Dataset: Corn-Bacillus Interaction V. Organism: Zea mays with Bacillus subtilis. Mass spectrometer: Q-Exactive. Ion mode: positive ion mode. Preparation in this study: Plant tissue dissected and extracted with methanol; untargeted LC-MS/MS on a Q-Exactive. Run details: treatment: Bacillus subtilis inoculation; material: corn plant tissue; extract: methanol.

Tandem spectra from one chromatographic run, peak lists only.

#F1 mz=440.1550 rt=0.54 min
+++ (> 20 %): [120.081; 166.086]
++ (5–20 %): [121.084; 167.090]
+ (≤ 5 %): [149.060; 103.054; 131.049]

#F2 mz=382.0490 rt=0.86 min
+++ (> 20 %): [185.042; 231.052]
++ (5–20 %): [222.076; 140.069; 213.126; 203.036; 147.118; 203.054; 127.040; 186.048; 161.134; 141.104; 240.881; 221.081; 165.015]

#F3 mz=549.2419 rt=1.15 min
+++ (> 20 %): [287.136; 199.037]
++ (5–20 %): [285.095; 288.139; 200.040; 287.106; 286.103]

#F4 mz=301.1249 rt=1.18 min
+++ (> 20 %): [301.125]
++ (5–20 %): [85.029; 140.072]
+ (≤ 5 %): [182.083; 187.980; 97.029; 206.083; 238.989; 104.994; 169.967; 86.097; 139.040; 261.978; 215.973; 139.076; 279.993; 163.020; 85.025; 139.869]

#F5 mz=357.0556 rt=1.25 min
+++ (> 20 %): [237.028; 219.018; 329.054; 177.055; 234.990]
++ (5–20 %): [195.064; 311.047; 341.056; 98.975; 330.063; 268.996; 216.982; 178.060; 170.999; 128.987; 220.025; 232.995; 237.006]
+ (≤ 5 %): [201.009; 263.026; 146.998; 313.063]

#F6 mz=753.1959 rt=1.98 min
+++ (> 20 %): [380.096]
++ (5–20 %): [381.099; 185.042; 396.090; 218.042; 231.048]

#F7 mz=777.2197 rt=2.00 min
+++ (> 20 %): [194.045; 224.055; 166.050; 196.060; 212.055; 242.066]
++ (5–20 %): [225.059; 181.037; 195.048; 167.053; 197.064]
+ (≤ 5 %): [153.055; 137.047; 213.059; 110.060; 123.044; 138.055; 243.069]

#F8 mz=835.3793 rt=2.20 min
+++ (> 20 %): [493.281; 494.284]
++ (5–20 %): [265.086; 155.118; 229.202]
+ (≤ 5 %): [464.254; 251.070; 98.096; 495.287; 450.239; 214.191]

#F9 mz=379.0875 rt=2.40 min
+++ (> 20 %): [169.047; 97.026; 141.052; 113.021; 95.010; 157.047; 96.018; 127.037; 125.021; 379.092]
++ (5–20 %): [203.053; 128.046; 114.030; 139.038; 165.130; 83.011; 158.057; 216.030; 186.051; 110.034; 170.052]
+ (≤ 5 %): [155.033]

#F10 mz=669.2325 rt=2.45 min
+++ (> 20 %): [209.081; 149.060; 177.057; 251.073]
++ (5–20 %): [181.088; 122.027; 153.092; 210.086; 135.045; 121.066; 223.045; 127.040]
+ (≤ 5 %): [130.051; 94.882; 107.973; 420.806]

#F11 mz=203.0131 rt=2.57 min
+++ (> 20 %): [150.031; 141.026]
++ (5–20 %): [127.029; 159.037; 139.984]
+ (≤ 5 %): [84.960; 198.010; 190.050; 118.023; 147.044]

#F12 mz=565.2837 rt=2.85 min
+++ (> 20 %): [403.230; 565.284; 331.209; 404.234]
++ (5–20 %): [332.212]
+ (≤ 5 %): [177.056]

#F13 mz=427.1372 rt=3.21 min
+++ (> 20 %): [427.136; 232.931]
++ (5–20 %): [250.942; 265.147; 123.118; 127.040; 133.104; 258.844; 268.069; 371.770; 145.053; 113.928]

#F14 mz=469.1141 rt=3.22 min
+++ (> 20 %): [469.113]
++ (5–20 %): [423.075; 140.070; 336.089; 241.083]

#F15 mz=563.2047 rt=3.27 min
+++ (> 20 %): [432.084; 433.088; 546.175]
++ (5–20 %): [563.213; 147.046; 449.128; 547.187; 315.091; 115.088]
+ (≤ 5 %): [107.051; 329.070; 255.786; 140.070]

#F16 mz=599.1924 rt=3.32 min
+++ (> 20 %): [193.086; 161.060]
++ (5–20 %): [133.065; 402.100; 162.064; 181.034; 210.025; 194.092; 105.071]

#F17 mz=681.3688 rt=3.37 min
+++ (> 20 %): [519.314; 681.367; 447.292; 520.316; 609.345; 448.304]
++ (5–20 %): [271.064; 230.058; 610.361; 389.765]
+ (≤ 5 %): [211.144; 262.814; 373.312; 240.281; 112.119]

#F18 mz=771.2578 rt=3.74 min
+++ (> 20 %): [205.047; 771.264; 184.076]
++ (5–20 %): [429.159; 206.053; 232.072; 147.046; 623.283; 175.039]
+ (≤ 5 %): [262.255; 387.710; 406.847; 202.861; 637.258; 491.358; 167.072; 133.176; 202.060; 101.959]

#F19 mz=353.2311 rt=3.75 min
+++ (> 20 %): [353.230; 147.044]
++ (5–20 %): [230.140]
+ (≤ 5 %): [308.902; 148.088; 271.099; 119.050; 321.080; 107.050; 251.109; 124.088; 85.029; 90.978; 102.918; 165.073; 123.118]

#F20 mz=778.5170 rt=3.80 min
+++ (> 20 %): [147.044; 117.091; 184.073; 175.133; 371.120]
++ (5–20 %): [447.353; 148.049; 86.097; 146.983; 181.051; 233.177; 119.050; 597.494; 473.202; 115.076]
+ (≤ 5 %): [270.054; 513.737; 176.910; 89.906]

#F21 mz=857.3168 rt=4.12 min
+++ (> 20 %): [147.044]
++ (5–20 %): [283.019; 148.048; 271.096; 323.090; 211.076; 147.078; 119.049]
+ (≤ 5 %): [130.051; 107.050; 191.073; 265.089; 233.100]

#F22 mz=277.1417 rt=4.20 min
+++ (> 20 %): [277.145; 80.948; 233.133; 117.071; 219.061; 105.071; 91.055; 149.025]
++ (5–20 %): [155.087; 213.924; 191.087; 218.112; 212.949; 117.064; 95.087; 230.959; 235.174; 205.104; 84.961]

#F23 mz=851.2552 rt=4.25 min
+++ (> 20 %): [147.044]
++ (5–20 %): [207.065; 575.504; 331.081; 148.048; 119.049; 519.127; 329.068; 133.030; 314.083; 176.086; 95.087]
+ (≤ 5 %): [153.020; 315.092; 249.095; 281.122; 91.055; 81.071; 505.156]

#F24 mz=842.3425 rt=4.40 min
+++ (> 20 %): [147.044]
++ (5–20 %): [323.090; 148.048; 271.097; 119.051; 211.079]
+ (≤ 5 %): [191.073]

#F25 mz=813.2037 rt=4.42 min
+++ (> 20 %): [147.044]
++ (5–20 %): [239.023; 184.073; 767.200; 148.049; 369.071; 119.051; 257.037; 768.217; 187.078; 387.082; 813.212]
+ (≤ 5 %): [278.050; 424.087; 785.223; 191.072; 475.134; 439.113; 323.094; 107.050; 388.085]

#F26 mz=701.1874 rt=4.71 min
+++ (> 20 %): [147.044; 371.113; 331.081]
++ (5–20 %): [181.050; 148.047; 119.049; 372.116]
+ (≤ 5 %): [332.084]

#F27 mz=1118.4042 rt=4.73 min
+++ (> 20 %): [147.044; 245.081]
++ (5–20 %): [399.144; 367.116; 563.193; 148.047; 167.071; 246.084; 119.049; 339.123; 381.133; 417.153]
+ (≤ 5 %): [181.050; 368.130; 369.141; 307.100; 245.057; 400.154]

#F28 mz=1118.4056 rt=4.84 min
+++ (> 20 %): [147.044; 245.081]
++ (5–20 %): [399.144; 119.049; 367.118; 148.049; 167.073; 563.201; 246.087]
+ (≤ 5 %): [368.130; 417.158; 181.051; 91.055; 564.204]

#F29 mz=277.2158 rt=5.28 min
+++ (> 20 %): [235.169; 93.070; 81.070; 107.086; 151.112; 95.049; 79.054; 95.086; 105.070; 121.101; 133.101; 81.034; 147.117; 135.119; 109.101; 91.054; 165.128; 119.086; 161.132; 236.173]
++ (5–20 %): [149.132; 259.206]

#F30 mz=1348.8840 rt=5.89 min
+++ (> 20 %): [685.436; 686.439]
++ (5–20 %): [687.443; 495.266; 439.204; 575.503; 551.328]
+ (≤ 5 %): [607.391; 383.142]

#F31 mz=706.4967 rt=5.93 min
+++ (> 20 %): [495.266; 439.203; 607.391; 551.328; 663.454; 383.141; 496.269]
++ (5–20 %): [608.395; 552.331; 327.078; 440.207; 664.457; 577.515; 576.507; 384.144]
+ (≤ 5 %): [95.086; 578.521; 81.070]

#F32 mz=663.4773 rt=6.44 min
+++ (> 20 %): [177.055; 145.029]
++ (5–20 %): [178.058; 495.264; 89.060; 439.200; 117.092]
+ (≤ 5 %): [102.068; 133.086; 124.082; 551.329; 117.034; 383.142; 146.096; 496.279; 177.033]

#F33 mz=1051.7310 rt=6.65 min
+++ (> 20 %): [1051.728; 683.364]
++ (5–20 %): [684.380; 405.143; 85.029; 81.071; 771.509; 521.315; 97.030; 95.087]
+ (≤ 5 %): [347.098; 91.040; 522.322; 101.072; 410.819; 370.706; 236.174; 161.135; 192.832; 89.061; 79.063]

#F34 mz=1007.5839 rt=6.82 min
+++ (> 20 %): [939.601; 940.603; 683.375]
++ (5–20 %): [941.624; 659.373; 347.100]
+ (≤ 5 %): [421.137; 81.071; 91.040; 97.029; 405.147; 455.731; 563.239; 406.190; 472.019; 89.061; 271.067; 79.038]

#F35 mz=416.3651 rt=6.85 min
+++ (> 20 %): [151.075; 416.365; 191.107; 150.070; 119.086]
++ (5–20 %): [152.083]
+ (≤ 5 %): [355.892; 164.084; 336.872; 120.091; 166.094]

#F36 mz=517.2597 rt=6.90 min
+++ (> 20 %): [517.260]
++ (5–20 %): [488.221]
+ (≤ 5 %): [489.233; 461.279; 502.246; 503.247; 490.227]

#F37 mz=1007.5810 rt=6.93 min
+++ (> 20 %): [939.602; 940.605; 683.360]
++ (5–20 %): [684.381; 659.371; 941.631; 521.316; 146.983; 804.568]
+ (≤ 5 %): [660.374; 323.095; 405.142; 497.311; 95.086; 525.265]
